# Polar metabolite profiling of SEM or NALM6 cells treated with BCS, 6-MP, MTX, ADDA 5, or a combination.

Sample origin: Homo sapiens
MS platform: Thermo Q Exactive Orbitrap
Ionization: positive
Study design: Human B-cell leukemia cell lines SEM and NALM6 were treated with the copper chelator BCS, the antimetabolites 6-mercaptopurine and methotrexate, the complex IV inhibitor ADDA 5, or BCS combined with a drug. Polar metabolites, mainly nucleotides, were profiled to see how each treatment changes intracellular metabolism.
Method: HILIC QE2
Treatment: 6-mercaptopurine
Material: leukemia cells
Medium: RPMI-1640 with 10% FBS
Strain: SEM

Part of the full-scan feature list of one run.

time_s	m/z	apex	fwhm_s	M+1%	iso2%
691	355.097	1.3e5	31	-	-
691	375.053	1.1e5	24	-	-
691	504.112	1.1e5	15	-	-
691	447.088	9.3e4	16	-	-
691	381.042	8.8e4	9	-	-
692	307.066	3.0e5	12	-	-
692	409.108	1.8e5	43	-	-
692	243.050	1.4e5	13	-	-
694	360.113	2.6e5	13	-	-
694	287.087	2.2e5	15	-	-
694	477.099	1.6e5	36	-	-
694	241.082	1.1e5	24	-	-
694	269.076	8.9e4	10	-	-
695	242.642	1.0e6	16	27	-
695	206.114	5.3e5	31	-	-
695	343.053	2.8e5	12	-	-
695	470.114	2.5e5	47	-	-
695	495.109	2.5e5	40	-	-
695	631.170	1.6e5	9	-	-
695	163.071	1.1e5	45	-	-
695	388.087	1.0e5	40	-	-
695	167.045	9.6e4	59	-	-
695	212.165	9.5e4	435	-	-
697	189.051	7.4e5	36	-	-
697	252.993	2.5e5	36	-	-
697	162.040	2.4e5	68	-	-
697	350.155	2.4e5	13	-	-
697	404.025	2.3e5	18	-	-
697	144.029	1.6e5	74	-	-
697	513.120	1.5e5	39	-	-
697	271.054	1.2e5	33	-	-
697	475.068	1.1e5	16	-	-
697	482.997	1.1e5	28	-	-
697	280.113	9.8e4	24	-	-
697	126.019	9.0e4	42	-	-
698	147.029	8.7e5	43	-	-
698	231.061	6.8e5	39	-	-
698	181.008	5.0e5	28	-	-
698	246.001	2.9e5	24	-	-
698	129.018	2.9e5	40	-	-
698	183.040	2.4e5	19	-	-
698	484.276	1.3e5	15	-	-
698	576.131	1.1e5	41	-	-
698	330.029	1.1e5	25	-	-
698	468.098	9.9e4	28	-	-
698	329.047	9.3e4	16	-	-
698	377.166	8.9e4	122	-	-
700	352.087	5.2e5	91	-	-
700	290.145	9.1e4	10	-	-
700	389.118	9.0e4	12	-	-
701	451.119	9.5e5	19	17	-
701	251.027	2.7e5	15	-	-
703	410.092	1.6e5	21	-	-
703	645.130	1.4e5	19	-	-
703	512.047	1.1e5	13	-	-
703	432.076	1.1e5	33	-	-
703	507.092	9.5e4	12	-	-
703	425.083	9.4e4	13	-	-
703	327.103	9.0e4	34	-	-
704	457.072	1.3e5	22	-	-
706	537.038	2.5e5	31	-	-
706	474.085	2.1e5	16	-	-
706	434.092	2.0e5	21	-	-
706	437.105	1.7e5	49	-	-
706	333.043	9.6e4	24	-	-
707	275.051	2.0e5	15	-	-
707	267.118	1.6e5	30	-	-
707	274.103	1.5e5	13	-	-
707	247.093	8.6e4	9	-	-
709	346.088	8.5e5	16	12	-
709	336.092	2.9e5	21	-	-
709	405.075	1.7e5	19	-	-
709	705.938	1.3e5	42	-	-
709	407.092	9.9e4	25	-	-
710	319.077	5.8e5	18	14	-
710	383.093	5.3e5	34	-	-
710	386.080	5.3e5	13	-	-
710	740.010	2.2e5	15	38	-
710	274.067	2.1e5	12	-	-
710	469.130	2.0e5	22	-	-
710	268.066	1.9e5	22	-	-
710	211.019	1.7e5	22	-	-
710	444.078	1.1e5	12	-	-
710	165.030	1.0e5	10	-	-
712	320.108	5.1e5	13	-	-
712	302.098	4.6e5	13	-	-
712	233.027	3.2e5	12	-	-
712	174.998	3.1e5	16	-	-
712	172.024	2.6e5	39	-	-
712	238.038	1.5e5	9	-	-
712	450.087	1.2e5	59	-	-
712	446.092	1.2e5	9	-	-
712	706.368	1.1e5	39	-	-
712	279.091	9.8e4	30	-	-
712	462.055	9.6e4	9	-	-
712	467.009	9.5e4	7	-	-
713	240.050	4.0e5	13	-	-
713	598.000	3.7e5	21	29	-
713	618.323	1.4e5	40	-	-
713	272.087	1.2e5	10	-	-
